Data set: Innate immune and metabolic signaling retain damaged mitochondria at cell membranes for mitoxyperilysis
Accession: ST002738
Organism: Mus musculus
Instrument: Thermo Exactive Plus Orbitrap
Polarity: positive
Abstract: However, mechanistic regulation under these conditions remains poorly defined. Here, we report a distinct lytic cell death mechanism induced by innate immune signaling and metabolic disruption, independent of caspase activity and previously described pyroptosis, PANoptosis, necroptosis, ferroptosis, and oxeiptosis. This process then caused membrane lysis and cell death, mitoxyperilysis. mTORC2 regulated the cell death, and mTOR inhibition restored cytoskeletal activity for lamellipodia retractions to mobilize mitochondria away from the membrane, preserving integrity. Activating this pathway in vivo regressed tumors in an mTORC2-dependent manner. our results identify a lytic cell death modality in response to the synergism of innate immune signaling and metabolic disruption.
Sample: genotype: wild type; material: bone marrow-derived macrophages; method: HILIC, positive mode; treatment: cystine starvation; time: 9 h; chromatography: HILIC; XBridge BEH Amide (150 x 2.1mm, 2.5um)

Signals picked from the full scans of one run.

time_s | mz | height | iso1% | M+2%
723 | 184.1441 | 1.6e6 | 13 | 11
723 | 178.1587 | 8.7e5 | 19 | -
723 | 258.1597 | 8.5e5 | - | -
723 | 352.1643 | 8.0e5 | 22 | -
723 | 187.1261 | 7.5e5 | - | -
723 | 341.2937 | 6.8e5 | - | -
723 | 559.3224 | 6.0e5 | - | -
723 | 129.1020 | 5.9e5 | - | -
723 | 144.0653 | 5.2e5 | - | -
723 | 402.1255 | 4.9e5 | - | -
723 | 247.2160 | 4.6e5 | - | -
723 | 346.9983 | 4.4e5 | - | -
723 | 501.0528 | 4.1e5 | - | -
723 | 161.0918 | 4.0e5 | - | -
723 | 86.0599 | 3.7e5 | - | -
723 | 249.2315 | 3.7e5 | - | -
723 | 222.2040 | 3.2e5 | - | -
723 | 199.1801 | 3.1e5 | - | -
723 | 184.1805 | 2.8e5 | - | -
723 | 264.2426 | 2.8e5 | - | -
723 | 206.1647 | 2.7e5 | - | -
723 | 430.3301 | 2.7e5 | - | -
723 | 179.0634 | 2.6e5 | - | -
725 | 267.0580 | 1.4e6 | - | -
725 | 343.2103 | 1.3e6 | - | -
725 | 250.1037 | 1.2e6 | - | -
725 | 73.0280 | 1.1e6 | - | -
725 | 292.1431 | 1.0e6 | - | -
725 | 196.1692 | 8.8e5 | - | -
725 | 165.1369 | 6.8e5 | - | -
725 | 325.0162 | 6.5e5 | - | -
725 | 208.1692 | 5.3e5 | - | -
725 | 253.1907 | 5.2e5 | - | -
725 | 173.2009 | 4.9e5 | - | -
725 | 499.0556 | 4.3e5 | - | -
725 | 268.0462 | 3.7e5 | - | -
725 | 160.0245 | 3.5e5 | - | -
725 | 60.0639 | 2.6e5 | - | -
725 | 156.1493 | 2.3e5 | - | -
727 | 137.0585 | 1.7e6 | - | -
727 | 119.0350 | 1.2e6 | - | -
727 | 117.1384 | 1.2e6 | - | -
727 | 267.9902 | 9.6e5 | - | -
727 | 268.0597 | 7.2e5 | - | -
727 | 367.1709 | 7.1e5 | - | -
727 | 257.1892 | 6.2e5 | - | -
727 | 725.5532 | 6.2e5 | 51 | -
727 | 133.0491 | 5.3e5 | - | -
727 | 252.0716 | 5.2e5 | - | -
727 | 433.3300 | 4.7e5 | - | -
727 | 359.1232 | 3.4e5 | - | -
727 | 289.0396 | 3.4e5 | - | -
727 | 87.0915 | 3.3e5 | - | -
727 | 281.2686 | 3.3e5 | - | -
727 | 268.0520 | 3.2e5 | - | -
727 | 164.1388 | 3.2e5 | - | -
727 | 148.1118 | 2.9e5 | - | -
727 | 417.2481 | 2.8e5 | - | -
730 | 152.1432 | 2.8e6 | - | -
730 | 72.0807 | 2.5e6 | 7 | -
730 | 145.1697 | 1.9e6 | - | -
730 | 115.0693 | 1.8e6 | - | -
730 | 181.1696 | 1.8e6 | - | -
730 | 87.0439 | 7.7e5 | - | -
730 | 248.0636 | 6.4e5 | - | -
730 | 134.1174 | 6.0e5 | - | -
730 | 282.0824 | 5.0e5 | - | -
730 | 268.1536 | 3.9e5 | - | -
730 | 180.1743 | 3.5e5 | - | -
730 | 223.2162 | 3.4e5 | - | -
730 | 247.0933 | 2.9e5 | - | -
730 | 171.1852 | 2.9e5 | - | -
730 | 268.1955 | 2.7e5 | - | -
730 | 231.1737 | 2.3e5 | - | -
730 | 159.1489 | 2.3e5 | - | -
730 | 269.1889 | 2.3e5 | - | -
730 | 268.1679 | 2.3e5 | - | -
730 | 371.1660 | 2.2e5 | - | -
732 | 263.0955 | 3.3e6 | 15 | -
732 | 301.1511 | 1.7e6 | - | -
732 | 221.2007 | 1.7e6 | - | -
732 | 268.2209 | 1.6e6 | 15 | -
732 | 269.1847 | 1.1e6 | - | -
732 | 290.1225 | 1.0e6 | - | -
732 | 120.0805 | 1.0e6 | - | -
732 | 381.1864 | 8.0e5 | - | -
732 | 226.1907 | 7.4e5 | - | -
732 | 274.0912 | 7.2e5 | - | -
732 | 151.1308 | 6.5e5 | - | -
732 | 90.0629 | 5.6e5 | - | -
732 | 112.0503 | 4.9e5 | - | -
732 | 110.0962 | 4.2e5 | - | -
732 | 135.0533 | 4.1e5 | - | -
732 | 73.0759 | 3.9e5 | - | -
732 | 213.0753 | 3.9e5 | - | -
732 | 253.0919 | 3.4e5 | - | -
732 | 102.0993 | 3.4e5 | - | -
732 | 291.0480 | 3.3e5 | - | -
732 | 185.1590 | 3.2e5 | - | -
732 | 251.2474 | 3.0e5 | - | -
